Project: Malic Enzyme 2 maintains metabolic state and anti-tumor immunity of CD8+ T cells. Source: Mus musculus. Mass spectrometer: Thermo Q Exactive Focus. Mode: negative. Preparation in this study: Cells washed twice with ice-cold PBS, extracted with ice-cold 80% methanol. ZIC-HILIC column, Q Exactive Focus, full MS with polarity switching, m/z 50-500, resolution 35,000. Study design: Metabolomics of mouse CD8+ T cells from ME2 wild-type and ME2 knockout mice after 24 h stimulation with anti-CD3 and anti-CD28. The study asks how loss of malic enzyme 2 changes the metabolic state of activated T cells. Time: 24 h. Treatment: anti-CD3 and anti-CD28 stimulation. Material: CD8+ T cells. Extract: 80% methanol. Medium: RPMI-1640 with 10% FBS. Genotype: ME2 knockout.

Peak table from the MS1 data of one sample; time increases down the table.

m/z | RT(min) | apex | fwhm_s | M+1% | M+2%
155.002 | 14.60 | 7.2e5 | 12 | - | -
578.810 | 14.60 | 4.1e5 | 5 | - | -
503.815 | 14.62 | 2.3e6 | 7 | - | -
160.962 | 14.62 | 2.3e6 | 15 | - | -
306.898 | 14.62 | 2.1e6 | 8 | - | -
242.966 | 14.62 | 2.0e6 | 16 | - | -
525.839 | 14.62 | 2.0e6 | 5 | - | -
544.859 | 14.62 | 1.9e6 | 7 | - | -
288.888 | 14.62 | 1.8e6 | 9 | - | -
495.870 | 14.62 | 1.7e6 | 6 | - | -
324.885 | 14.62 | 1.7e6 | 11 | - | -
577.832 | 14.62 | 1.7e6 | 3 | - | -
443.836 | 14.62 | 1.6e6 | 5 | - | -
533.784 | 14.62 | 1.5e6 | 5 | - | -
454.868 | 14.62 | 1.5e6 | 6 | - | -
596.810 | 14.62 | 1.5e6 | 3 | - | -
555.808 | 14.62 | 1.5e6 | 3 | - | -
850.723 | 14.62 | 1.5e6 | 6 | - | -
626.862 | 14.62 | 1.4e6 | 6 | - | -
604.880 | 14.62 | 1.4e6 | 7 | - | -
593.764 | 14.62 | 1.3e6 | 6 | - | -
266.906 | 14.62 | 1.3e6 | 8 | - | -
686.716 | 14.62 | 1.3e6 | 6 | - | -
448.840 | 14.62 | 1.2e6 | 8 | - | -
536.871 | 14.62 | 1.1e6 | 6 | - | -
604.796 | 14.62 | 9.8e5 | 7 | - | -
115.040 | 14.62 | 9.6e5 | 64 | - | -
530.008 | 14.62 | 9.4e5 | 6 | - | -
388.902 | 14.62 | 9.1e5 | 6 | - | -
444.845 | 14.62 | 6.8e5 | 5 | - | -
242.882 | 14.62 | 6.8e5 | 9 | - | -
418.883 | 14.62 | 5.3e5 | 7 | - | -
446.881 | 14.64 | 2.1e6 | 7 | - | -
790.785 | 14.64 | 2.0e6 | 7 | - | -
517.894 | 14.64 | 1.9e6 | 5 | - | -
599.897 | 14.64 | 1.7e6 | 9 | - | -
629.866 | 14.64 | 1.7e6 | 5 | - | -
468.993 | 14.64 | 1.6e6 | 5 | - | -
812.850 | 14.64 | 1.6e6 | 7 | - | -
547.863 | 14.64 | 1.6e6 | 5 | - | -
